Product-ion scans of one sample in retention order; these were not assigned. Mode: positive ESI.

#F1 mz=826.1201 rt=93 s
strong (>30%): 622.028 188.070 205.097 623.031
medium (5-30%): 189.073 206.106 144.080 539.024 373.206 686.976 802.778 620.741 146.054 147.107

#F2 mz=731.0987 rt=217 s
strong (>30%): 377.046
medium (5-30%): 371.196 378.051 276.144 484.275 472.066 500.942 257.152 328.126 365.132 213.158 671.255 199.225 395.045

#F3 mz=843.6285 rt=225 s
strong (>30%): 843.626
medium (5-30%): 673.868 632.826 839.376 217.123 249.148 305.136 822.360 692.374 835.206 508.404 593.605 762.800 219.072

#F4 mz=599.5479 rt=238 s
strong (>30%): 599.547
medium (5-30%): 140.142 215.139 460.410 575.278 505.209 110.071 143.085 217.070 406.852 386.196 184.074 131.092 296.990

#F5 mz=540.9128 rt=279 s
strong (>30%): 381.029 379.033 354.948 352.949 540.913
medium (5-30%): 153.003 382.038 353.949 380.039 210.068 382.113 355.954 412.289 461.953

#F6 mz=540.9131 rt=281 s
strong (>30%): 352.949 354.945 381.030 379.030 353.951 540.913
medium (5-30%): 380.040 210.065 153.001 158.081 380.952 383.175 523.261 355.947

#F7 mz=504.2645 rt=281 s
strong (>30%): 504.265
medium (5-30%): 324.041 253.006 174.136 209.131 244.167 141.068 443.172 488.307 385.216 437.453 329.164 398.266 471.284

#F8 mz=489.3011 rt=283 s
strong (>30%): 489.304 413.265
medium (5-30%): 472.161 470.285 138.058 210.124 471.288 122.096 326.141 392.680 230.156 283.147 389.359 98.987

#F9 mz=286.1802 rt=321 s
strong (>30%): 159.068 198.090 172.077 184.076 186.092
medium (5-30%): 162.056 158.062 175.063 226.122 160.071 185.080 146.060 174.054 286.179

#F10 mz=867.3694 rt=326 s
strong (>30%): 453.167 455.170
medium (5-30%): 490.453 454.170 437.214 400.112 415.218 542.174 575.049 161.018 453.246 439.143 503.165 404.158

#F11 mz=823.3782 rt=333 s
strong (>30%): 437.194
medium (5-30%): 438.195 140.069 646.970 661.291 712.275 409.257 438.023 405.234 171.151 577.039 136.087 439.195 537.001

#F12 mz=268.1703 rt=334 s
strong (>30%): 184.075 210.093 159.068 185.082 183.068 172.075
medium (5-30%): 211.098 196.075 158.059 186.092 168.078 160.041 198.090 212.101

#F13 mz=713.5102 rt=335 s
strong (>30%): 299.307
medium (5-30%): 282.281 437.194 300.310 283.283 301.310 438.198 174.155 304.237 220.752 119.091 302.316 280.266 300.201

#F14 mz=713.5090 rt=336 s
strong (>30%): 282.279 437.194
medium (5-30%): 299.305 283.281 300.307 301.288 438.201 302.302 296.211 430.790 298.220 261.037 201.014 298.059

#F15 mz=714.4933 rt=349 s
strong (>30%): 282.279
medium (5-30%): 437.194 438.208 283.281 301.289 300.295 299.342 93.072 252.272 302.297 177.100 200.085 592.385 280.252

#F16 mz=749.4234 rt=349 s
strong (>30%): 437.196 438.201 335.222
medium (5-30%): 337.099 184.072 119.085 337.238 415.207 437.254 606.641 571.104 293.114 432.234 337.365

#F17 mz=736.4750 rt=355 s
strong (>30%): 437.193 184.073 438.196
medium (5-30%): 351.335 318.359 322.288 321.208 439.190 135.087 287.152 361.226 320.192 322.268 121.097

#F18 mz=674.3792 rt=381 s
strong (>30%): 381.263 674.388 315.106 527.309 184.074
medium (5-30%): 503.245 382.267 357.190 534.227 242.282 528.319 153.061 104.110 185.079

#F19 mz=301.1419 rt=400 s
strong (>30%): 109.098 159.067 172.075 136.931 173.084 144.086 119.088 129.068 187.110 147.117 299.224 133.103 154.941 185.075

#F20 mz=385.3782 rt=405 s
strong (>30%): 324.327
medium (5-30%): 325.330 153.129 140.135 241.081 165.163 235.213 174.044 325.380 133.063 318.008 137.130 177.168 278.278

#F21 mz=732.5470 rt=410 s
strong (>30%): 184.073
medium (5-30%): 377.266 185.074 378.275 177.112
weak (<5%): 133.085 213.221 375.272 124.998 379.275 591.528 405.170 345.241 155.012

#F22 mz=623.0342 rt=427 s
strong (>30%): 623.038 620.442 540.007 619.435 477.986
medium (5-30%): 352.257 271.290 415.971 377.301 283.141 296.247 295.153 311.260 184.085

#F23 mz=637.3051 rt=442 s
strong (>30%): 581.242 525.181
medium (5-30%): 582.242 637.305 393.087 526.184 583.250 337.025 394.098 333.237 286.309
weak (<5%): 469.108 164.100 257.238

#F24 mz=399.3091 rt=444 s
strong (>30%): 399.309
medium (5-30%): 124.999 131.001 119.084 129.066 324.156 137.137 129.142 173.129 181.031 113.101 297.182 136.932 321.210

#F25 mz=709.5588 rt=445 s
strong (>30%): 379.282 353.267 184.072 380.285
medium (5-30%): 185.077 377.269 354.271 381.283 355.273 186.082 184.103
weak (<5%): 579.976 269.013 133.068

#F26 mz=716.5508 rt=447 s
strong (>30%): 184.074 577.519 133.084
medium (5-30%): 578.524 177.111 239.230 363.254 504.302 575.506 503.316 237.227 221.138 204.083 265.163

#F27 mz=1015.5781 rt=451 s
strong (>30%): 659.285 379.282
medium (5-30%): 660.292 375.285 659.368 380.285 377.171 638.319 661.294 325.217 265.244 660.399 678.299 377.383

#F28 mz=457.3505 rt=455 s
strong (>30%): 457.349
medium (5-30%): 382.347 144.078 438.340 341.305 168.078 422.753
weak (<5%): 155.008 378.319 199.099 174.148 392.330 188.074 123.043

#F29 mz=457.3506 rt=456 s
strong (>30%): 457.350
medium (5-30%): 438.338 341.303 155.012
weak (<5%): 342.310 382.353 189.033 378.313 383.342 231.050 97.080 151.117 110.108 129.100

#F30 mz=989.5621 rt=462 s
strong (>30%): 637.307 659.286 660.289 353.265 638.310 351.250 648.636
medium (5-30%): 349.232 649.614 184.076 636.391 677.288 678.294 633.216

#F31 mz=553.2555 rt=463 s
strong (>30%): 553.257 244.148 184.073 104.108
medium (5-30%): 377.278 376.265 339.221 112.026 358.238 419.185 143.122 165.008 501.351 127.108

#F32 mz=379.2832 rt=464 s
strong (>30%): 172.076 282.188 159.070 107.083 228.135 160.071 205.191 150.097 184.076 121.103 174.084 250.096 193.120 296.200

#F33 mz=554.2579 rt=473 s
strong (>30%): 554.254
medium (5-30%): 419.183 133.084 119.084 184.075 155.175 410.386 420.177 325.269 100.986 285.114 411.363 447.294 281.114

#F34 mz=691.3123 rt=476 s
strong (>30%): 184.073 691.317
medium (5-30%): 134.098 178.117 179.118 548.541 549.411 120.106 361.094 377.264 689.698 344.208 407.313 255.208

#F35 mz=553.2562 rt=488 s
strong (>30%): 553.256
medium (5-30%): 355.074 419.182 285.011 356.081 223.063 357.070 226.040 299.058 227.041 196.106 281.047 136.075 224.060

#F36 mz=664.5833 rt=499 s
strong (>30%): 381.299
medium (5-30%): 382.301 306.277 662.485 395.265 398.282
weak (<5%): 211.209 357.240 197.118 247.241 382.357 138.058 145.098 356.189

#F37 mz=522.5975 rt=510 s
strong (>30%): 522.591
medium (5-30%): 177.111 112.115 173.047 224.114 187.801 479.262 274.106 254.136 475.349 112.073 211.056 425.405 110.073

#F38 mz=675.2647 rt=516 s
strong (>30%): 675.261
medium (5-30%): 325.273 138.055 339.149 382.330 407.148 145.053 264.279 401.306 309.144 375.232 227.132 245.188 349.284

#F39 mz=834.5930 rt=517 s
strong (>30%): 184.074
medium (5-30%): 492.481 575.498 185.075 236.238 474.465 493.472 610.308 164.934 275.094 315.214 649.509 184.109 552.513

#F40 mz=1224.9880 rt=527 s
strong (>30%): 423.325 823.657 441.330
medium (5-30%): 442.334 424.327 824.663 366.141 425.322 782.567 184.079 311.323 225.249 676.037 138.054

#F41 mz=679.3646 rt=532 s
strong (>30%): 509.186 565.248 676.518 566.251 643.296 677.529 621.310 279.117 184.075
medium (5-30%): 335.179 241.199 215.143 271.208 675.513

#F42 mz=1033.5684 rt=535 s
strong (>30%): 413.265 643.290 414.267
medium (5-30%): 622.313 644.287 621.317 415.352 409.263 417.364 271.213 417.333 230.180 645.303 414.433

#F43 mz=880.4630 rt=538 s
strong (>30%): 260.163
medium (5-30%): 261.168 643.288 261.132 604.531 605.537 451.374 622.325 452.377 261.116 261.050 184.074 258.150 263.160

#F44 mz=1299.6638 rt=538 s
strong (>30%): 679.362 676.523
medium (5-30%): 680.367 675.515 695.641 1147.607 675.635 760.590 682.649 367.148 685.242 678.465 592.550 678.535

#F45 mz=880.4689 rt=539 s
strong (>30%): 260.165
medium (5-30%): 261.169 621.315 622.307 258.144 473.319 451.369 263.196 413.268 184.075 252.918 253.193 234.127 262.168

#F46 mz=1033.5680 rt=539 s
strong (>30%): 413.268 643.295 414.274
medium (5-30%): 644.299 412.375 621.309 417.343 415.331 409.275 345.190 370.345 758.583 414.338 415.298

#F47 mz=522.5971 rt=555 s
strong (>30%): 522.597
medium (5-30%): 268.297 184.077 270.318 506.580 137.097 132.100 282.314 109.109 300.332 338.384 216.912 399.306 99.084

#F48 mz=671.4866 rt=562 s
strong (>30%): 671.487 391.246
medium (5-30%): 669.473 225.067 177.108 222.896 336.223 189.108 134.102 343.022 303.209 339.292 610.372 388.250

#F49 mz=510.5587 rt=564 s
strong (>30%): 510.562 508.545
medium (5-30%): 258.281 254.290 508.591 282.311 441.295 492.547 184.077 142.939 271.022 493.540 457.454 268.293

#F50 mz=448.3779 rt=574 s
strong (>30%): 448.378 406.326 107.970 219.219 407.326 333.306 109.101 228.280 262.210 258.148 359.039 203.955 246.089 346.258

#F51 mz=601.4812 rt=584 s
strong (>30%): 601.477 321.241 124.089
medium (5-30%): 321.142 598.607 482.536 597.511 438.290 283.265 599.444 558.455 123.120 320.214 385.267

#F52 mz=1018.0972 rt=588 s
strong (>30%): 538.592 539.596
medium (5-30%): 540.595 482.522 466.533
weak (<5%): 483.527 121.068 343.125 480.511 689.615 219.172 569.466 619.392 130.099

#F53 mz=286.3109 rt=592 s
strong (>30%): 175.062
medium (5-30%): 186.055 188.071 147.067 146.061 174.052 176.068 187.061 202.087 200.074 203.093 201.078 134.063 202.117

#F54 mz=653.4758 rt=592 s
strong (>30%): 264.268 653.476
medium (5-30%): 265.272 467.538 282.282 317.208 538.591 370.365 252.269 301.142 373.233 181.202 195.100 221.119

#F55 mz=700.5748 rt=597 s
strong (>30%): 184.074 264.271
medium (5-30%): 265.271 502.499 520.509 521.510 503.504 252.272 698.645 282.281 697.505
weak (<5%): 339.286 183.862 123.127

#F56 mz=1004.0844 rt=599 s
strong (>30%): 466.534 524.577 525.578 467.540
medium (5-30%): 482.535 468.534 538.593 483.542 422.166 510.565 226.947 466.349 260.174 421.350

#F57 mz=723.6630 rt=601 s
strong (>30%): 184.075 466.534 482.527 510.560 579.529 723.661 666.485 467.543 720.634
medium (5-30%): 483.530 246.149 543.501 164.012 120.965

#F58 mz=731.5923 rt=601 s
strong (>30%): 184.074
medium (5-30%): 466.535 264.266 532.507 185.077 510.565 466.426 729.558 45.943 482.529 340.295 729.681 550.517
weak (<5%): 63.935

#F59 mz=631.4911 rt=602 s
strong (>30%): 631.491
medium (5-30%): 629.475 260.163 355.084 321.235 412.364 466.533 628.460 362.183 264.279 293.142 612.590 191.142 259.104

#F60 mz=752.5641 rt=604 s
strong (>30%): 276.162 482.531 274.183 752.569 483.533
medium (5-30%): 273.168 511.568 329.161 529.377 260.163 466.534 539.595 538.597 510.561

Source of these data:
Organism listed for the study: Pseudomonas aeruginosa group
MS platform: maXis
Setting: pH 85
Health: cystic fibrosis
Material: sputum culture in artificial CF medium
Project: WinCF pH Experiments
Accession: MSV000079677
